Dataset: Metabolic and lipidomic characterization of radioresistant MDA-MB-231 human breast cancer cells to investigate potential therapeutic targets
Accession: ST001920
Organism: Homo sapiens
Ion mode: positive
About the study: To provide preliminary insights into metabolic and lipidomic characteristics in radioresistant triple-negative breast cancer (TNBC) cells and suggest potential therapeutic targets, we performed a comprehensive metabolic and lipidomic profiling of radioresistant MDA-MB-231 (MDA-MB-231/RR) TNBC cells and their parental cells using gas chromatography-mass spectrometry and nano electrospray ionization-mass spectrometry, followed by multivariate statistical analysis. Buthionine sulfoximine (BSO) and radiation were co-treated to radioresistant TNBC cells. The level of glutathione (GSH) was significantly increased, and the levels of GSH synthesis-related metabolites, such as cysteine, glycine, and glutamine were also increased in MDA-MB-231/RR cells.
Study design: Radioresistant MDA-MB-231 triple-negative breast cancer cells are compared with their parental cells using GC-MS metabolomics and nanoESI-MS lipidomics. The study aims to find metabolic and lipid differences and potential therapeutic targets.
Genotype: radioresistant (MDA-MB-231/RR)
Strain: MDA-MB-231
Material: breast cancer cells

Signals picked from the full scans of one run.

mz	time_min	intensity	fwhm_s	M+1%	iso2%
484.7	0.36	1.8e4	4	-	-
797.4	0.36	2.4e4	2	-	-
897.2	0.36	2.0e4	1	-	-
1042.4	0.36	1.9e4	5	-	-
703.8	0.36	1.8e4	1	-	-
1040.1	0.36	1.7e4	2	-	-
984.1	0.36	1.6e4	2	-	-
762.4	0.36	3.2e4	9	-	-
522.6	0.36	2.7e4	6	-	-
596.0	0.36	2.6e4	5	-	-
706.6	0.36	2.6e4	4	-	-
985.5	0.36	2.3e4	1	-	-
719.8	0.36	2.3e4	1	-	-
798.2	0.36	2.0e4	4	-	-
590.3	0.36	2.0e4	5	-	-
705.3	0.36	1.8e4	3	-	-
984.4	0.36	1.7e4	4	-	-
748.2	0.37	3.0e4	1	-	-
895.1	0.37	3.0e4	1	-	-
721.3	0.37	2.6e4	7	-	-
585.6	0.37	2.5e4	1	-	-
733.9	0.37	2.3e4	4	-	-
687.8	0.37	2.2e4	6	-	-
641.3	0.37	2.2e4	6	-	-
1037.9	0.37	2.1e4	3	-	-
642.9	0.37	2.0e4	1	-	-
821.9	0.37	1.7e4	5	-	-
625.0	0.37	3.1e4	4	-	-
814.7	0.37	2.9e4	2	-	-
607.2	0.37	2.8e4	6	-	-
734.8	0.37	2.7e4	3	-	-
834.7	0.37	2.5e4	11	-	-
480.6	0.37	2.4e4	2	-	-
704.5	0.37	2.1e4	7	-	-
777.6	0.37	2.0e4	3	-	-
685.5	0.37	2.0e4	1	-	-
1038.3	0.37	1.8e4	4	-	-
985.2	0.37	2.7e4	5	-	-
584.7	0.37	2.3e4	5	-	-
797.2	0.37	2.2e4	3	-	-
810.1	0.37	2.0e4	2	77	-
790.7	0.37	1.7e4	1	-	-
797.2	0.37	2.7e4	9	-	-
612.9	0.37	2.7e4	11	-	-
562.5	0.37	2.4e4	2	-	-
734.1	0.37	2.2e4	3	-	-
1041.7	0.37	2.0e4	1	-	-
750.4	0.37	1.7e4	1	-	-
830.2	0.37	1.7e4	5	-	-
768.4	0.37	3.2e4	5	-	-
986.4	0.37	2.7e4	2	-	-
808.6	0.37	2.6e4	8	-	-
606.7	0.37	2.5e4	10	-	-
575.8	0.37	2.2e4	4	-	-
730.4	0.37	2.2e4	2	-	-
633.0	0.37	2.1e4	2	-	-
744.4	0.37	1.9e4	4	-	-
612.5	0.38	2.5e4	6	-	-
600.7	0.38	2.2e4	9	-	-
505.5	0.38	1.7e4	3	-	-
828.0	0.38	1.6e4	4	-	-
813.7	0.38	2.4e4	6	-	-
599.0	0.38	1.9e4	7	-	-
920.3	0.38	1.7e4	1	-	-
615.1	0.38	3.1e4	5	-	-
808.5	0.38	2.5e4	6	-	-
509.1	0.38	2.2e4	1	-	-
533.1	0.38	2.1e4	5	-	-
763.7	0.38	2.0e4	4	-	-
597.0	0.38	2.0e4	4	-	-
702.8	0.38	1.8e4	3	-	-
959.1	0.38	1.8e4	5	73	-
521.8	0.38	1.7e4	2	-	-
1034.2	0.38	3.5e4	4	87	-
576.0	0.38	2.8e4	10	-	-
1056.1	0.38	2.0e4	1	-	-
1029.4	0.38	1.9e4	2	-	-
707.7	0.38	1.8e4	1	-	-
1015.0	0.38	1.7e4	0	-	-
1033.3	0.38	1.6e4	4	-	-
617.2	0.38	1.6e4	4	-	-
799.2	0.38	2.6e4	3	-	-
828.4	0.38	2.4e4	12	-	-
828.4	0.38	2.4e4	5	-	-
829.0	0.38	2.3e4	5	-	-
794.4	0.38	2.2e4	6	-	-
575.4	0.38	2.0e4	1	-	-
677.2	0.38	2.0e4	2	-	-
1055.2	0.38	1.9e4	2	-	-
987.3	0.38	1.6e4	2	-	-
772.5	0.39	2.0e4	3	-	-
639.1	0.39	1.9e4	6	-	-
687.1	0.39	1.8e4	6	-	-
522.3	0.39	1.8e4	3	-	-
832.8	0.39	3.5e4	1	-	-
684.1	0.39	2.2e4	4	-	-
735.5	0.39	2.0e4	6	59	-
657.1	0.39	2.0e4	3	-	-
1040.5	0.39	1.8e4	4	-	-
1039.6	0.39	1.7e4	2	-	-
796.2	0.39	2.5e4	15	-	-
596.1	0.39	2.4e4	4	-	-
763.7	0.39	1.9e4	2	-	-
766.4	0.39	1.9e4	5	-	-
688.7	0.39	1.7e4	1	-	-
792.1	0.39	1.6e4	4	-	-
784.2	0.39	2.6e4	4	-	-
636.8	0.39	2.0e4	2	-	-
703.1	0.39	1.8e4	3	-	-
1032.3	0.39	1.7e4	2	-	-
576.4	0.40	3.5e4	3	-	-
895.8	0.40	3.5e4	3	56	-
810.3	0.40	2.8e4	15	-	-
833.2	0.40	2.6e4	8	-	-
577.8	0.40	2.5e4	1	-	-
590.8	0.40	2.3e4	9	-	-
812.7	0.40	2.1e4	6	-	-
1169.2	0.40	2.0e4	4	-	-
677.0	0.40	1.8e4	6	-	-
793.4	0.40	1.6e4	5	-	-
626.9	0.40	3.0e4	2	64	-
759.5	0.40	2.7e4	1	-	-
893.7	0.40	2.5e4	1	-	-
688.1	0.40	2.1e4	2	-	-
631.0	0.40	1.9e4	2	-	-
840.3	0.40	1.9e4	2	-	-
638.8	0.40	1.8e4	2	-	-
719.9	0.40	3.1e4	2	-	-
734.8	0.40	2.7e4	1	-	-
780.6	0.40	2.5e4	4	-	-
814.4	0.40	2.5e4	2	-	-
746.9	0.40	2.5e4	2	-	-
639.9	0.40	2.4e4	11	-	-
795.2	0.40	2.3e4	2	-	-
537.3	0.40	2.3e4	5	-	-
735.5	0.40	2.1e4	8	-	-
686.7	0.40	1.8e4	2	-	-
1034.9	0.40	2.4e4	5	-	-
799.8	0.40	2.3e4	2	-	-
591.6	0.40	2.1e4	6	-	-
944.2	0.40	2.0e4	2	-	-
752.4	0.40	2.0e4	3	-	-
812.9	0.40	1.9e4	5	-	-
564.5	0.40	1.7e4	1	-	-
1041.7	0.40	1.7e4	2	-	-
684.1	0.40	3.4e4	1	-	-
827.2	0.40	3.1e4	7	-	-
595.7	0.40	2.7e4	2	-	-
579.4	0.40	2.5e4	4	-	-
912.0	0.40	2.1e4	1	-	-
835.2	0.40	2.1e4	3	-	-
766.3	0.40	1.9e4	2	-	-
705.5	0.40	1.8e4	9	-	-
1072.0	0.40	1.8e4	2	-	-
565.1	0.40	1.8e4	6	-	-
668.2	0.40	1.7e4	4	-	-
785.5	0.41	3.3e4	5	-	-
762.6	0.41	3.1e4	6	53	-
799.3	0.41	3.1e4	16	-	-
776.4	0.41	2.3e4	8	-	-
822.1	0.41	2.0e4	2	-	-
836.3	0.41	2.0e4	5	-	-
707.4	0.41	1.9e4	5	-	-
1045.5	0.41	1.8e4	1	-	-
675.8	0.41	1.7e4	3	-	-
815.4	0.41	3.2e4	7	-	-
611.7	0.41	3.1e4	4	-	-
480.6	0.41	2.0e4	7	-	-
959.2	0.41	2.0e4	1	-	-
731.9	0.41	1.8e4	2	-	-
614.7	0.41	2.9e4	4	-	-
985.2	0.41	2.9e4	5	-	-
721.5	0.41	2.7e4	2	-	-
484.9	0.41	2.6e4	9	-	-
829.5	0.41	2.1e4	3	-	-
677.2	0.41	2.1e4	4	-	-
533.2	0.41	2.1e4	4	-	-
580.1	0.41	2.0e4	1	-	-
523.0	0.41	1.9e4	1	-	-
598.0	0.41	1.9e4	2	-	-
718.4	0.41	2.7e4	8	69	-
627.5	0.41	2.5e4	4	-	-
790.4	0.41	2.5e4	3	-	-
685.1	0.41	2.4e4	7	-	-
624.1	0.41	2.4e4	8	-	-
580.9	0.41	2.2e4	6	-	-
769.4	0.41	1.9e4	5	-	-
1039.4	0.41	1.8e4	3	-	-
985.5	0.41	2.9e4	5	97	-
625.5	0.41	2.9e4	1	-	-
537.1	0.41	2.6e4	6	-	-
688.3	0.41	1.8e4	6	-	-
600.9	0.41	1.8e4	2	-	-
641.9	0.41	1.7e4	5	-	-
595.9	0.42	2.8e4	3	-	-
704.5	0.42	2.6e4	5	-	-
750.3	0.42	2.3e4	9	-	-
792.2	0.42	2.3e4	5	-	-
767.0	0.42	2.0e4	1	-	-
671.7	0.42	1.7e4	4	-	-
